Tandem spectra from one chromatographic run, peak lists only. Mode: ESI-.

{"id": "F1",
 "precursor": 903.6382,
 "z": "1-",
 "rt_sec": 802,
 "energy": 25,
 "mz": [102.9561,785.6562,843.6912,102.9091],
 "intensity": [100,19,12,5]}

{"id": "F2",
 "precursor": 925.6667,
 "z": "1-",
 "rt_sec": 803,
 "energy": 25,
 "mz": [112.9850,721.1989,122.9738,155.0882,89.0123],
 "intensity": [100,9,8,7,7]}

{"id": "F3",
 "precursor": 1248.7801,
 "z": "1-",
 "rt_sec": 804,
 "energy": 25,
 "mz": [112.9849,1134.7931,179.0565,161.0454,1156.7637,101.0240,143.0352,243.0495,89.0237,301.9448,221.0669,113.0238,174.9565,1171.0514,242.9444,119.0340,888.1212,936.5215,300.1551,464.3327,139.9882,79.0519],
 "intensity": [100,39,23,21,19,18,16,16,13,11,10,9,9,9,9,9,7,7,7,7,6,6]}

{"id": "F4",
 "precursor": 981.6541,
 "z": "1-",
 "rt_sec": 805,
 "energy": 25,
 "mz": [112.9849,180.9731,785.6555],
 "intensity": [100,13,8]}

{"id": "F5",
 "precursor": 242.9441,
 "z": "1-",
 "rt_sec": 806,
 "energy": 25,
 "mz": [174.9559,146.9607],
 "intensity": [100,25]}

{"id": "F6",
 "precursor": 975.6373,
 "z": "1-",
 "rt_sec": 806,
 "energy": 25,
 "mz": [174.9559,146.9606,907.4425],
 "intensity": [100,19,4]}

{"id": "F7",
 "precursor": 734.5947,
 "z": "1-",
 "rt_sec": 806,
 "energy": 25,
 "mz": [112.9847,89.0234,213.1844,435.6907],
 "intensity": [100,31,8,7]}

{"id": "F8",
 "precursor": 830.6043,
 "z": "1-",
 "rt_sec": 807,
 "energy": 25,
 "mz": [281.2496,327.2347,770.5723,622.6191,784.6665,283.2435,89.0236,830.6138,520.3805,113.0235,119.0345,101.0241,506.3351,214.8111,229.1975,122.1519,168.0436,505.7597,223.2111,305.8319,618.1439,122.0067],
 "intensity": [100,49,29,28,24,23,15,15,12,12,10,8,7,5,5,5,5,5,5,5,4,4]}

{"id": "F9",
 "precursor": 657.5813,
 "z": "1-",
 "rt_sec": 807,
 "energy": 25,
 "mz": [323.5905,188.6278,525.1879,87.9709,128.5226,105.2109,75.0455],
 "intensity": [100,97,95,92,91,88,83]}

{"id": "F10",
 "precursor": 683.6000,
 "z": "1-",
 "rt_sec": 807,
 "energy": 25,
 "mz": [423.4062,134.9849,233.1239,81.0198,356.2874],
 "intensity": [100,73,72,72,66]}

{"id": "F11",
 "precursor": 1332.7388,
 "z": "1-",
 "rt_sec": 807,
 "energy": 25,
 "mz": [1172.7473,1292.8282,1178.8320,713.0825],
 "intensity": [100,40,40,36]}

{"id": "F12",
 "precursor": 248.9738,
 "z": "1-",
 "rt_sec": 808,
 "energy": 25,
 "mz": [248.9740,112.9849],
 "intensity": [100,26]}

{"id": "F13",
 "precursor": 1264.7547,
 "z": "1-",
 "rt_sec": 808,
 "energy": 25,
 "mz": [1172.7374,1134.8011,179.0555,161.0455,301.9003,89.0237,126.9043,324.2240,1246.8325,77.0494,686.9980,143.0337,421.0660,337.1827,830.6212,128.0337,388.2387],
 "intensity": [100,37,33,31,25,22,21,20,18,17,17,17,17,16,16,16,15]}

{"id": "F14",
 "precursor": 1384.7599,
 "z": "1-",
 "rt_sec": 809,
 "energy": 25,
 "mz": [112.9848,301.9020,1156.7783,187.1912,636.2758,273.1895,180.9746,344.2991,252.2901,161.0456,175.9459],
 "intensity": [100,17,15,10,10,10,10,10,9,9,9]}

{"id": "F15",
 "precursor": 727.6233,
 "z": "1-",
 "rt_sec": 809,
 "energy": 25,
 "mz": [281.2487,301.9001,186.4414,85.8652],
 "intensity": [100,86,30,28]}

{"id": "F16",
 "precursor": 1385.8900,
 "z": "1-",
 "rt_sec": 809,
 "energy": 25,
 "mz": [112.9849,301.9542,161.0447,113.0236,1339.9003,89.0239,820.7402,77.9865,97.1051,364.7657,77.9922,110.0254],
 "intensity": [100,24,23,22,16,15,14,11,11,11,10,10]}

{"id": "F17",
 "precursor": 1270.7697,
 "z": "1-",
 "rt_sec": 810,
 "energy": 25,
 "mz": [1134.7848,89.0237,179.0559,221.0679,101.0238,161.0454,1156.7562,143.0344,810.6856,113.0235,119.0350,405.1060,1178.7494,263.0786,818.1841,243.0482,307.3626,265.2594,264.8356,118.1608,155.8394,242.9935],
 "intensity": [100,90,84,83,76,70,51,48,47,46,42,34,33,30,28,27,26,25,23,23,23,21]}

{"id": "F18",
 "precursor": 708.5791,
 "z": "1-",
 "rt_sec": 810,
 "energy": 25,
 "mz": [112.9849,543.1577,79.8919,187.0522,113.1016],
 "intensity": [100,7,6,6,5]}

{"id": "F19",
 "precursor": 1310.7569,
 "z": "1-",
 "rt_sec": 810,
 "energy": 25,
 "mz": [1172.7469,174.9555,949.1683,116.0619,79.9184],
 "intensity": [100,46,45,40,39]}

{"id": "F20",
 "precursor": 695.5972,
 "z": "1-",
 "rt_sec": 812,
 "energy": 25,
 "mz": [99.2885,77.2164,106.4412,543.9606,101.1857,79.9773],
 "intensity": [100,100,98,95,90,75]}

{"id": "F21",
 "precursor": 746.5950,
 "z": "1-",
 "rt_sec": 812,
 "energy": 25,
 "mz": [112.9849,282.2521,327.2361],
 "intensity": [100,7,5]}

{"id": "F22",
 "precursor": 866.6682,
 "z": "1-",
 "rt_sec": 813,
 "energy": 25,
 "mz": [303.2340,806.6460,259.2443,279.2346],
 "intensity": [100,16,7,6]}

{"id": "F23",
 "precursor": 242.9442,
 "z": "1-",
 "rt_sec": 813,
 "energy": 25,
 "mz": [174.9559,146.9608],
 "intensity": [100,27]}

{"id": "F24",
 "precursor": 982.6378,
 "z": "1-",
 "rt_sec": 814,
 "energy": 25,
 "mz": [112.9850,180.9732,650.3242,713.5092],
 "intensity": [100,7,5,4]}

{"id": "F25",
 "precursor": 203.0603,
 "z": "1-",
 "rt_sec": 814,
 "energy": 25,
 "mz": [161.0129,203.0605,118.9655,114.9384,160.8923],
 "intensity": [100,27,9,8,4]}

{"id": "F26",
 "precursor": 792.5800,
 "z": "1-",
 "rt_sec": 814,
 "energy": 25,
 "mz": [115.9200,158.9750,126.9046,255.2337,732.5895,100.9327,161.0032,624.5224,650.3840,160.8871],
 "intensity": [100,72,41,37,16,16,10,10,9,8]}

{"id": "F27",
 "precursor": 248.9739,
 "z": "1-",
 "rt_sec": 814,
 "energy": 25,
 "mz": [248.9740,112.9849,180.9130],
 "intensity": [100,69,3]}

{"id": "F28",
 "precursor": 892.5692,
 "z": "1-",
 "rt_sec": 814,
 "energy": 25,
 "mz": [309.2811,756.5947,329.2506,337.3134,824.5889,281.2498,112.9851,464.3176,832.6553],
 "intensity": [100,68,33,13,13,11,8,8,6]}

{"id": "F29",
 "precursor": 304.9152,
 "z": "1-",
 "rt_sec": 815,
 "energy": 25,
 "mz": [174.9559,146.9606,304.9158],
 "intensity": [100,16,4]}

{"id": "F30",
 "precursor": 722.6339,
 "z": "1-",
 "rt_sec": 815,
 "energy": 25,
 "mz": [89.0236,303.2343,165.1637],
 "intensity": [100,17,5]}

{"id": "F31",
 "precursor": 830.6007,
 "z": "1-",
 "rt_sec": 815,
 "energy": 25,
 "mz": [281.2496,622.6154,784.6691,89.0236,101.0237,119.0342,770.5760,113.0240,179.0560,161.0457,143.0349,327.2354,784.5108,364.3590,773.2003],
 "intensity": [100,82,70,45,40,33,29,19,13,8,7,7,6,5,4]}

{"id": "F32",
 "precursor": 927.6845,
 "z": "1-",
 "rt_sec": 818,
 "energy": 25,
 "mz": [112.9849,799.6749],
 "intensity": [100,11]}

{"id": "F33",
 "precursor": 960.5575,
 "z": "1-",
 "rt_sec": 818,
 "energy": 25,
 "mz": [756.5968,309.2809,112.9851,281.2499,89.0236,337.3141,101.0237,113.0243,179.0565,824.5937,174.9560,119.0343,158.9772,554.6318,628.2272,120.0094],
 "intensity": [100,80,68,58,35,29,22,21,20,16,13,12,12,11,10,9]}

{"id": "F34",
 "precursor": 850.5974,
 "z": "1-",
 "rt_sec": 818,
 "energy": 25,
 "mz": [337.3127,363.3274,782.6072,281.2507,305.2505,335.2971,301.9512,309.2812,800.6746,436.2832,365.3425,542.2852,434.1123,210.8656],
 "intensity": [100,98,95,60,37,30,25,24,22,11,10,8,8,8]}

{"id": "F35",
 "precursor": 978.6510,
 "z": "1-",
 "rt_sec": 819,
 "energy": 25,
 "mz": [112.9850,180.9735,301.9440,454.7138,513.4586],
 "intensity": [100,11,8,4,4]}

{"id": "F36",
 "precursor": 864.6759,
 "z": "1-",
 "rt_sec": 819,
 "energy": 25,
 "mz": [864.6705,89.0236,818.6345,828.6936,101.0238,634.6182,116.0331,303.2327,143.0349,141.0052,95.8775,149.0448],
 "intensity": [100,45,42,30,30,21,19,18,17,16,15,15]}

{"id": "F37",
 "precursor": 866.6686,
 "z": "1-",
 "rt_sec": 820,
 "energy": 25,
 "mz": [303.2341,806.6451,866.6763],
 "intensity": [100,17,5]}

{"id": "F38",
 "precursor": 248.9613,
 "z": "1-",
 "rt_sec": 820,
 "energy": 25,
 "mz": [112.9849],
 "intensity": [100]}

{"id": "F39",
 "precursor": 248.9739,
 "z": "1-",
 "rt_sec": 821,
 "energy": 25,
 "mz": [248.9739,112.9849],
 "intensity": [100,34]}

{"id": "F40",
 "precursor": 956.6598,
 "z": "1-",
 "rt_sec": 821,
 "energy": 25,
 "mz": [112.9850,115.9201,158.9749,126.9045,794.7563,100.9325,168.9024],
 "intensity": [100,42,30,11,8,6,5]}

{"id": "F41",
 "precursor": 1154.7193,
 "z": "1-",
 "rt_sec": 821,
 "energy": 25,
 "mz": [112.9849,972.7413,180.9726,174.9555,89.0239],
 "intensity": [100,16,12,7,4]}

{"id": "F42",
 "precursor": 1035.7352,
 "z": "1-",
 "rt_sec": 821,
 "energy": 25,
 "mz": [999.7498,1035.7294,777.9214,895.3766,1004.4879,342.9701],
 "intensity": [100,76,65,62,60,56]}

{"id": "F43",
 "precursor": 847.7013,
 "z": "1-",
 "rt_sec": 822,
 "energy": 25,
 "mz": [787.6708,168.0427,281.2495,282.2522,78.9581],
 "intensity": [100,20,13,7,5]}

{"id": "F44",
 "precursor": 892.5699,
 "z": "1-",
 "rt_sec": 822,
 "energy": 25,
 "mz": [281.2492,756.5975,329.2502,309.2816,337.3134,832.6612,824.5712,634.6176,90.9159],
 "intensity": [100,90,61,38,32,21,15,13,13]}

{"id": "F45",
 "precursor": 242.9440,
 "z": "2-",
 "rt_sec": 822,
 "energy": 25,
 "mz": [174.9559,146.9609],
 "intensity": [100,17]}

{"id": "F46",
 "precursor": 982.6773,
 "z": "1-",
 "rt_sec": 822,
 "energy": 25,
 "mz": [112.9849],
 "intensity": [100]}

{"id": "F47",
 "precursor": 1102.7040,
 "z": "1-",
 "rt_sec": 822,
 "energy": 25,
 "mz": [1010.6881,128.9592,1056.6824,972.7378,830.6226,259.0138,301.8987,102.9561,101.0237,179.0566,305.0224,848.6282,173.1365,756.3250,129.0553],
 "intensity": [100,59,56,55,52,43,24,21,16,15,15,15,14,14,13]}

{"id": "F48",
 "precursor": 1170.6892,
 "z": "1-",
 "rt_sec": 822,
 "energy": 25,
 "mz": [1010.6823,112.9850,1078.6799,1056.6853,830.6140,259.0156,916.3304,262.7119,790.6223,251.8395],
 "intensity": [100,90,54,47,38,37,27,24,24,22]}

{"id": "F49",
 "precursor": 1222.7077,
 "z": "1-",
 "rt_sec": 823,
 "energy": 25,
 "mz": [112.9849,180.9731,248.9606,124.0737,397.0585,699.2580,1001.7548,419.7152,159.0569],
 "intensity": [100,15,10,7,7,7,7,6,6]}

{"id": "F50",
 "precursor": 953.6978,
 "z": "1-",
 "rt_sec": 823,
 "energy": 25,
 "mz": [112.9849,825.6888],
 "intensity": [100,11]}

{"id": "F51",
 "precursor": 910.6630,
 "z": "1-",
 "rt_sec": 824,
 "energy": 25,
 "mz": [112.9849],
 "intensity": [100]}

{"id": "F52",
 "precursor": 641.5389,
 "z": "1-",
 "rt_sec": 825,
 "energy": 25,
 "mz": [217.4615,385.9388,206.4134,198.6810,119.7908,100.1794],
 "intensity": [100,94,82,79,77,65]}

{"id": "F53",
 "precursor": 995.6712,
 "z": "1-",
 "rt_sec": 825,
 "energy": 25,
 "mz": [112.9849,243.0498,799.6715,180.9733,815.6553],
 "intensity": [100,12,11,9,5]}

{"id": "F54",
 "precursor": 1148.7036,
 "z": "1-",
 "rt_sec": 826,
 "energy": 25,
 "mz": [174.9557,1010.6914,1056.6949,146.9612,221.0674,89.0236,161.0452,179.0562,143.0352,830.6237,101.0239,75.8825,698.7832,437.7387,166.0719,187.9038],
 "intensity": [100,40,35,29,25,24,24,23,17,16,13,12,11,11,11,10]}

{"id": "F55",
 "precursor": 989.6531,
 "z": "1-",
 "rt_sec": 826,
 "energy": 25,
 "mz": [174.9560,146.9607],
 "intensity": [100,26]}

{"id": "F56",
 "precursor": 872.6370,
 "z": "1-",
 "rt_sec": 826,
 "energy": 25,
 "mz": [812.6605,279.2336,367.3598,335.2972,785.6099,152.9956,281.2512,503.3521,307.2642,78.9582,521.3601,872.6382,112.9848,422.7824,417.2427,338.9296],
 "intensity": [100,96,77,53,53,47,45,41,38,27,19,17,14,8,8,8]}

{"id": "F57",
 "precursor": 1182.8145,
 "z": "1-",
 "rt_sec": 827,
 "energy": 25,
 "mz": [1136.8029,161.0451,101.0234,179.0556,221.0670,89.0234,143.0345,812.7080,113.0235,1034.2772,961.9525,119.0346,650.6457],
 "intensity": [100,73,64,61,57,54,53,42,40,32,31,28,27]}

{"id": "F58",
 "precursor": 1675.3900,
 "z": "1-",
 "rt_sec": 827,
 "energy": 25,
 "mz": [799.6730,800.6763,168.0429,78.9582],
 "intensity": [100,95,14,11]}

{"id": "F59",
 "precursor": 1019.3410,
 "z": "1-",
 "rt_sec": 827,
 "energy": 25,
 "mz": [973.7429,89.0236,101.0236,179.0563,113.0238,119.0344,161.0451,143.0347,649.6373,793.6850,811.6931,648.6313,972.7407,85.0282,131.0341,87.0077,97.0288,367.3530],
 "intensity": [100,63,43,34,31,26,22,16,14,10,10,8,7,6,6,5,5,5]}

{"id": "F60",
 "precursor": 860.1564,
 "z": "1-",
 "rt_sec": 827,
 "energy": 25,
 "mz": [799.6731,800.6767,168.0429,78.9582],
 "intensity": [100,53,35,12]}

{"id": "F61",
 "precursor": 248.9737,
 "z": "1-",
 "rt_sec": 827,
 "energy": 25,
 "mz": [248.9740,112.9848,90.1248],
 "intensity": [100,4,1]}

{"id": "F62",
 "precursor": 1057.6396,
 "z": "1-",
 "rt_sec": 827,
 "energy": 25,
 "mz": [174.9561,242.9453,146.9615,1011.6863,831.6370,419.7573,423.0830,936.0621],
 "intensity": [100,13,12,8,6,6,5,5]}

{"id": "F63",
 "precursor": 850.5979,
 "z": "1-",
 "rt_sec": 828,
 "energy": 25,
 "mz": [800.6763,335.2971,782.6127,168.0429,305.2503,365.3423,78.9581],
 "intensity": [100,50,16,14,13,6,5]}

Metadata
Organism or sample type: Homo sapiens
Instrument: ABI Sciex 6600 TripleTOF
Material: Cultured cells
Genotype: circLARP2 knockout
Strain: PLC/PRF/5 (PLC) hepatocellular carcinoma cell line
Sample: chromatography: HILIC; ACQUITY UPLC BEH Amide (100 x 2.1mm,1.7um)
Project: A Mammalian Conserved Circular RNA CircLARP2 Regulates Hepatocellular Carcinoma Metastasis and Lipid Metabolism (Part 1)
